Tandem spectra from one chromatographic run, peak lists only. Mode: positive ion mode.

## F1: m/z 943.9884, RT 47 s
943.990/100
940.992/10
877.723/12
870.416/5
867.317/7
839.088/14
553.347/7
518.784/12
485.054/9
88.007/3

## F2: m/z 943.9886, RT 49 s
943.997/100
936.105/5
920.669/8
910.587/8
798.664/8
792.300/8
704.182/9
601.453/5
457.020/7
397.099/6
316.087/2
267.155/10
262.121/8

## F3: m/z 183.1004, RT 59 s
180.019/44
179.979/28
177.977/69
172.966/47
167.092/42
159.969/100
137.067/34
137.025/30
124.955/36
111.848/48
98.969/28
97.973/48

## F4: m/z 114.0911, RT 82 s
114.092/100
96.082/13

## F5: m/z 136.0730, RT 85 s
136.074/100
88.110/8

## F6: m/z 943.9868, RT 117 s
943.995/100
941.482/11
810.975/13
684.859/17
646.800/12
641.841/21
593.456/18
568.397/14
564.894/11
480.491/17
461.005/17
425.052/16
333.140/14
233.042/12

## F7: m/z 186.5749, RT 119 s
185.025/17
175.068/23
166.059/100
158.009/15
157.077/20
157.056/25
144.958/15
139.051/18
131.974/19
125.037/19
115.113/21
107.973/15
104.014/20
93.070/23

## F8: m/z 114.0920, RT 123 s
114.091/100
84.958/21

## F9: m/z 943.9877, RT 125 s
943.985/100
941.971/7
883.432/10
850.875/12
849.499/12
808.431/12
788.661/8
774.365/8
767.823/11
752.034/7
688.872/7
591.846/9
565.992/12
241.137/9

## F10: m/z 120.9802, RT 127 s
120.983/20
111.038/12
92.001/21
84.960/100

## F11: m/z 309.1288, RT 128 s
309.131/100
300.673/26
289.172/18
283.035/27
277.952/24
277.129/20
255.050/25
246.126/28
233.891/20
232.993/31
175.134/25
151.104/17
137.086/21
133.061/22

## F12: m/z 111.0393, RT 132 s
99.016/100
97.027/16
96.008/52
93.067/31
74.972/36

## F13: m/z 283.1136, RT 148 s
283.116/100
269.174/13
265.140/23
243.043/17
211.097/14
209.036/13
200.039/9
177.018/14
175.079/21
169.068/16
160.013/27
136.922/15
131.974/17
81.073/27

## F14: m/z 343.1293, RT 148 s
343.128/100
338.266/9
325.124/8
271.099/14
269.109/8
258.074/8
242.062/8
241.057/8
217.014/9
213.060/15
207.125/9
197.109/10
195.099/9
105.035/15

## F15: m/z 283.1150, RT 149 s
270.024/68
266.141/82
265.144/100
245.898/96
240.775/54
239.060/43
216.955/79
198.196/21
187.009/68

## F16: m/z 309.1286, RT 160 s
309.132/100
307.116/24
290.060/19
287.103/17
254.068/21
250.018/21
249.075/19
231.131/18
225.061/19
193.140/23
174.087/19
166.959/21
135.046/21
115.104/21

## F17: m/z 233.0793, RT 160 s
233.078/100
217.133/24
215.059/19
198.114/32
185.124/8
158.092/18
143.107/35
125.097/28
101.058/24

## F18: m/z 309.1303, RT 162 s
309.131/100
307.148/14
292.936/11
286.941/11
279.954/10
267.927/10
267.155/14
265.154/10
248.936/11
239.088/13
233.148/13
211.126/11
187.118/14
152.053/12

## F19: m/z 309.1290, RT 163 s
309.129/100
300.804/5
262.863/21
242.007/8
240.062/13
238.076/29
223.097/14
217.096/18
199.066/20
195.010/15
161.093/20
139.046/18
129.096/18

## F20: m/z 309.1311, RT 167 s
309.132/100
292.102/20
291.131/18
289.064/23
247.089/24
234.064/20
181.086/20
181.036/18
173.079/20
166.990/24
159.110/30
157.081/24
151.038/18
146.053/24

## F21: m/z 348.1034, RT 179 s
348.104/100
290.891/13
272.060/13
245.058/13
234.065/16
224.023/13
221.022/12
219.046/14
207.059/12
171.041/12
169.039/14
155.022/12
149.009/15
126.061/12

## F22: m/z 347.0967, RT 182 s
331.173/19
321.099/19
319.103/100
318.056/21
302.094/20
302.028/20
259.933/22
245.067/21
191.041/22
173.019/26
165.024/20
137.062/20
133.079/19
113.083/24

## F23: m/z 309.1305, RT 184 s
309.132/100
307.181/12
307.148/21
275.167/12
273.086/13
266.960/14
254.075/18
245.105/20
219.760/18
167.075/16
155.968/12
136.992/14
110.140/20
107.089/16

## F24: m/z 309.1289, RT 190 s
309.130/100
307.158/19
307.151/22
295.920/25
290.148/28
275.160/23
261.142/19
250.217/24
244.924/20
234.141/18
215.035/24
203.027/18
161.093/28
91.056/30

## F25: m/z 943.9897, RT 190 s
943.998/100
921.966/10
701.258/14
642.694/9
637.887/9
603.203/9
576.937/9
533.107/9
526.702/9
465.166/11
462.036/13
367.149/13
365.140/16
339.120/12

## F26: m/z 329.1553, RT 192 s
329.157/100
313.163/9
312.120/8
309.176/12
267.090/9
263.936/7
256.882/10
243.052/15
211.074/12
195.241/15
177.034/14
157.082/14
156.952/9
149.065/24

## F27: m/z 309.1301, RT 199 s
309.132/100
307.147/14
294.052/13
290.087/13
287.974/17
241.106/17
232.076/14
229.055/16
207.108/16
165.055/14
160.992/14
151.038/14
127.076/23
117.093/16

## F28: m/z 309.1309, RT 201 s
309.130/100
307.203/19
307.154/11
293.209/22
291.078/16
255.012/10
246.191/11
239.075/16
218.869/16
209.113/12
201.128/14
151.036/16
137.095/16
115.078/14

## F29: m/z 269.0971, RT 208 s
252.946/77
250.942/66
249.987/51
245.046/46
234.940/60
211.076/100
197.109/80
155.136/40
141.087/49

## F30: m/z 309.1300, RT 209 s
309.129/100
307.148/14
290.145/12
290.097/12
251.062/12
235.126/12
207.117/11
204.876/14
181.044/11
156.080/14
155.089/13
136.071/14
108.043/13
92.045/12

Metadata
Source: Homo sapiens
Mass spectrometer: maXis
Preparation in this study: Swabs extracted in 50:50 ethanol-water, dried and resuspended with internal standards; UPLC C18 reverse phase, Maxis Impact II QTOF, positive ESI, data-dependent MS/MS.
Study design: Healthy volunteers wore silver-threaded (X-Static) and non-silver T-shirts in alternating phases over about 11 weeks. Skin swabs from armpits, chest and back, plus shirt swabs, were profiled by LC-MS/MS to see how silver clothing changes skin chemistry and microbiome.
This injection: method: reverse phase C18, positive ESI, Maxis Impact II; clinical group: healthy; material: skin swab, armpit; time: Week 6
Dataset: Lululemon clothes study
Tags: clothes, beauty
MassIVE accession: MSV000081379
